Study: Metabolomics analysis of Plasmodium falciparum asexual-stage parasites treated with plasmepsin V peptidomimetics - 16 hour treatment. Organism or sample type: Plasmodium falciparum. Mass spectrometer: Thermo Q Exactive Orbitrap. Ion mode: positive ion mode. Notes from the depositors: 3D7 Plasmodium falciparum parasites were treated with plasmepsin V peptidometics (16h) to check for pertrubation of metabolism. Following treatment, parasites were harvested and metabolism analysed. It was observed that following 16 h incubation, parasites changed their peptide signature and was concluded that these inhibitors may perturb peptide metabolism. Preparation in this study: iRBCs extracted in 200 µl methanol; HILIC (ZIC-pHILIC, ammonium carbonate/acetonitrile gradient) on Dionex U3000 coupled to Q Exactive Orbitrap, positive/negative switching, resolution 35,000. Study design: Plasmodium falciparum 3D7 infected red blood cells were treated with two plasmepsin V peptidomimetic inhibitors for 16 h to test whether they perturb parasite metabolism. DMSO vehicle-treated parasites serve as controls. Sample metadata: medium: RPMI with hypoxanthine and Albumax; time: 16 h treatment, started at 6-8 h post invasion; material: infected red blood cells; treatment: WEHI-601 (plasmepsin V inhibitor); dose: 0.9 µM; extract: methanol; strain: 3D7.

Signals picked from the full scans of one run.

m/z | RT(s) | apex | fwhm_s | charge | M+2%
257.149 | 406 | 3.7e4 | 35 | - | -
128.969 | 407 | 5.0e4 | 9 | - | -
780.541 | 409 | 4.7e4 | 12 | - | -
758.819 | 413 | 1.4e5 | 152 | - | -
601.846 | 413 | 7.7e4 | 113 | - | -
495.882 | 413 | 3.7e4 | 5 | - | -
926.784 | 414 | 1.1e5 | 146 | - | -
685.828 | 414 | 9.8e4 | 119 | - | -
592.837 | 414 | 8.2e4 | 16 | - | -
128.943 | 414 | 4.6e4 | 49 | - | -
853.792 | 415 | 8.2e4 | 140 | - | -
957.783 | 416 | 6.8e4 | 82 | - | -
1021.758 | 416 | 5.9e4 | 95 | - | -
979.765 | 416 | 5.8e4 | 85 | - | -
727.819 | 419 | 8.3e4 | 119 | - | -
1220.723 | 419 | 7.5e4 | 108 | 1 | -
633.849 | 419 | 4.7e4 | 65 | - | -
241.154 | 420 | 3.9e4 | 85 | - | -
937.774 | 421 | 7.3e4 | 103 | - | -
134.081 | 421 | 6.8e4 | 30 | - | -
780.543 | 421 | 4.0e4 | 34 | - | -
1052.758 | 422 | 1.4e5 | 125 | - | -
1242.704 | 423 | 3.8e4 | 7 | - | -
831.810 | 424 | 9.8e4 | 150 | 1 | -
199.169 | 425 | 4.8e4 | 82 | - | -
948.768 | 425 | 4.3e4 | 39 | - | -
123.055 | 428 | 3.3e5 | 10 | 1 | -
298.096 | 428 | 1.3e5 | 24 | 1 | -
327.007 | 428 | 6.5e4 | 83 | - | -
698.793 | 428 | 6.3e4 | 127 | - | -
1105.739 | 428 | 5.1e4 | 82 | - | -
801.810 | 429 | 4.7e4 | 48 | - | -
279.158 | 432 | 1.5e5 | 120 | - | -
130.966 | 432 | 6.7e4 | 32 | - | -
239.127 | 432 | 4.1e4 | 55 | - | -
144.982 | 435 | 2.2e5 | 175 | - | -
1114.758 | 435 | 7.7e4 | 138 | - | -
146.980 | 436 | 1.1e5 | 90 | - | -
218.110 | 437 | 4.5e4 | 73 | - | -
329.004 | 441 | 5.8e4 | 84 | - | -
163.133 | 441 | 4.1e4 | 54 | - | -
383.217 | 442 | 9.0e4 | 65 | 1 | -
317.171 | 442 | 4.4e4 | 57 | - | -
234.133 | 443 | 2.3e5 | 101 | - | -
223.096 | 443 | 2.0e5 | 82 | 1 | -
312.216 | 443 | 3.8e4 | 25 | - | -
192.138 | 448 | 1.6e5 | 94 | - | -
400.243 | 448 | 1.3e5 | 63 | - | -
365.206 | 448 | 4.0e4 | 58 | - | -
157.083 | 449 | 4.0e4 | 15 | - | -
249.205 | 450 | 5.2e4 | 52 | - | -
231.185 | 450 | 4.5e4 | 52 | - | -
158.154 | 450 | 4.2e4 | 70 | - | -
276.195 | 451 | 7.5e4 | 82 | - | -
261.120 | 452 | 6.4e4 | 7 | - | -
675.541 | 452 | 4.0e4 | 64 | - | -
400.341 | 452 | 1.4e5 | 11 | - | -
114.091 | 452 | 1.4e5 | 24 | - | -
177.054 | 452 | 1.1e5 | 7 | - | -
207.124 | 452 | 7.6e4 | 48 | - | -
135.101 | 452 | 4.8e4 | 23 | - | -
387.248 | 453 | 3.3e5 | 6 | 1 | -
195.122 | 453 | 3.0e5 | 14 | - | -
230.247 | 453 | 2.1e5 | 13 | - | -
151.032 | 453 | 2.0e5 | 6 | - | -
165.113 | 453 | 9.9e4 | 14 | - | -
687.301 | 453 | 7.2e4 | 3 | - | -
522.354 | 454 | 1.6e5 | 4 | - | -
92.044 | 456 | 1.4e5 | 8 | - | -
807.454 | 457 | 3.2e5 | 5 | - | -
100.109 | 457 | 1.9e5 | 5 | - | -
272.232 | 457 | 1.8e5 | 5 | - | -
566.427 | 458 | 3.9e5 | 3 | - | -
424.279 | 458 | 3.7e5 | 4 | - | -
124.087 | 458 | 2.8e5 | 4 | - | -
173.078 | 458 | 2.1e5 | 6 | - | -
373.232 | 458 | 1.8e5 | 9 | - | -
331.755 | 459 | 4.0e5 | 4 | - | -
599.400 | 459 | 3.6e5 | 5 | - | -
212.935 | 459 | 3.6e5 | 120 | - | -
226.179 | 459 | 3.0e5 | 3 | - | -
85.064 | 459 | 2.8e5 | 3 | - | -
242.284 | 459 | 2.7e5 | 6 | - | -
299.080 | 460 | 3.4e5 | 5 | - | -
332.330 | 460 | 2.9e5 | 6 | - | -
340.203 | 460 | 1.8e5 | 4 | - | -
163.042 | 460 | 1.6e5 | 4 | - | -
289.998 | 460 | 1.1e5 | 4 | - | -
166.050 | 461 | 2.9e5 | 17 | - | -
760.582 | 461 | 2.4e5 | 32 | 1 | -
669.435 | 461 | 2.3e5 | 4 | 2 | -
787.665 | 461 | 1.7e5 | 22 | - | -
835.664 | 461 | 1.6e5 | 5 | - | -
837.678 | 461 | 1.5e5 | 6 | - | -
405.198 | 461 | 9.4e4 | 82 | - | -
235.080 | 461 | 8.8e4 | 3 | - | -
228.024 | 461 | 8.3e4 | 5 | - | -
734.566 | 461 | 8.2e4 | 11 | - | -
363.244 | 461 | 7.7e4 | 3 | - | -
267.136 | 461 | 7.6e4 | 5 | - | -
147.076 | 461 | 4.2e4 | 6 | - | -
691.916 | 462 | 1.3e5 | 5 | - | -
788.610 | 462 | 1.2e5 | 21 | - | -
786.597 | 462 | 1.1e5 | 8 | 1 | -
355.969 | 462 | 7.9e4 | 5 | - | -
138.055 | 462 | 7.5e4 | 3 | - | -
239.089 | 462 | 5.9e4 | 3 | - | -
704.576 | 462 | 5.4e4 | 6 | - | -
784.579 | 463 | 6.1e4 | 13 | - | -
633.848 | 463 | 4.6e4 | 3 | - | -
424.863 | 464 | 2.3e5 | 102 | - | -
530.828 | 464 | 8.0e4 | 35 | - | -
189.123 | 464 | 7.9e4 | 23 | - | -
128.935 | 464 | 5.4e4 | 12 | - | -
435.854 | 464 | 4.6e4 | 5 | - | -
333.334 | 464 | 4.5e4 | 7 | - | -
214.253 | 465 | 1.1e5 | 18 | - | -
592.831 | 465 | 1.0e5 | 5 | - | -
128.970 | 465 | 6.4e4 | 18 | - | -
244.154 | 465 | 6.3e4 | 6 | - | -
783.566 | 465 | 5.5e4 | 6 | - | -
128.963 | 465 | 5.0e4 | 9 | - | -
170.092 | 465 | 4.1e4 | 5 | - | -
453.277 | 465 | 6.5e4 | 12 | - | -
341.885 | 465 | 5.3e4 | 9 | - | -
788.672 | 465 | 5.3e4 | 21 | - | -
319.903 | 465 | 5.3e4 | 14 | - | -
391.149 | 465 | 4.0e4 | 6 | - | -
841.712 | 465 | 4.0e4 | 8 | - | -
402.882 | 466 | 3.9e5 | 118 | - | -
269.160 | 466 | 1.5e5 | 22 | 1 | -
1094.746 | 466 | 7.5e4 | 4 | - | -
128.938 | 466 | 6.5e4 | 7 | - | -
128.943 | 466 | 5.6e4 | 6 | - | -
1189.722 | 466 | 3.8e4 | 8 | - | -
656.425 | 466 | 3.7e4 | 6 | - | -
842.800 | 467 | 1.9e5 | 115 | - | -
398.884 | 467 | 7.5e4 | 9 | - | -
455.159 | 467 | 6.2e4 | 12 | - | -
717.829 | 467 | 5.5e4 | 7 | - | -
297.921 | 467 | 4.5e4 | 9 | - | -
694.846 | 468 | 2.6e5 | 99 | 1 | -
778.828 | 468 | 2.1e5 | 100 | - | -
864.783 | 468 | 4.9e4 | 14 | - | -
884.792 | 469 | 2.6e5 | 116 | - | -
268.190 | 469 | 1.5e5 | 58 | - | -
124.039 | 469 | 8.8e4 | 9 | - | -
782.565 | 469 | 6.5e4 | 9 | - | -
636.791 | 469 | 5.2e4 | 15 | - | -
665.819 | 469 | 4.6e4 | 9 | - | -
548.865 | 470 | 3.8e5 | 116 | - | -
800.810 | 470 | 3.3e5 | 118 | - | -
759.317 | 470 | 6.0e4 | 5 | - | -
170.950 | 470 | 4.3e4 | 7 | - | -
969.775 | 470 | 3.9e4 | 7 | - | -
716.828 | 471 | 3.8e5 | 116 | - | -
610.864 | 471 | 3.0e5 | 105 | - | -
144.982 | 471 | 2.7e5 | 125 | - | -
1030.775 | 471 | 1.2e5 | 88 | - | -
658.773 | 471 | 1.0e5 | 112 | - | -
134.081 | 471 | 7.0e4 | 8 | - | -
723.473 | 471 | 6.2e4 | 13 | - | -
780.800 | 471 | 6.0e4 | 5 | - | -
124.075 | 471 | 4.7e4 | 7 | - | -
228.083 | 471 | 4.4e4 | 8 | - | -
155.043 | 471 | 4.4e4 | 6 | - | -
275.913 | 471 | 3.9e4 | 19 | - | -
152.070 | 472 | 4.1e5 | 9 | 1 | -
358.892 | 472 | 1.6e5 | 108 | - | -
177.091 | 472 | 4.8e4 | 6 | - | -
171.078 | 472 | 3.8e4 | 10 | - | -
235.073 | 473 | 1.8e5 | 18 | - | -
134.060 | 473 | 1.6e5 | 10 | - | -
789.818 | 473 | 1.3e5 | 15 | - | -
304.299 | 473 | 1.1e5 | 24 | - | -
130.966 | 473 | 7.9e4 | 21 | - | -
251.164 | 473 | 6.4e4 | 18 | - | -
218.045 | 473 | 6.3e4 | 12 | - | -
276.195 | 473 | 5.5e4 | 38 | - | -
810.594 | 473 | 5.0e4 | 11 | - | -
885.292 | 473 | 4.5e4 | 13 | - | -
632.846 | 474 | 4.1e5 | 111 | - | -
464.882 | 474 | 3.8e5 | 106 | 1 | -
552.809 | 474 | 1.7e5 | 115 | - | -
382.178 | 474 | 1.3e5 | 13 | - | -
685.827 | 474 | 1.1e5 | 15 | - | -
393.165 | 474 | 8.3e4 | 14 | - | -
1178.724 | 474 | 5.4e4 | 7 | - | -
581.837 | 474 | 5.2e4 | 9 | - | -
728.321 | 474 | 5.0e4 | 3 | - | -
1273.698 | 474 | 4.6e4 | 12 | - | -
968.774 | 475 | 2.1e5 | 108 | - | -
508.846 | 475 | 1.4e5 | 93 | - | -
537.873 | 475 | 9.9e4 | 12 | - | -
843.300 | 475 | 5.4e4 | 13 | - | -
643.837 | 476 | 1.0e5 | 28 | - | -
895.783 | 476 | 7.8e4 | 16 | - | -
329.005 | 476 | 5.9e4 | 12 | - | -
664.347 | 476 | 4.4e4 | 8 | - | -
283.139 | 476 | 4.4e4 | 7 | - | -
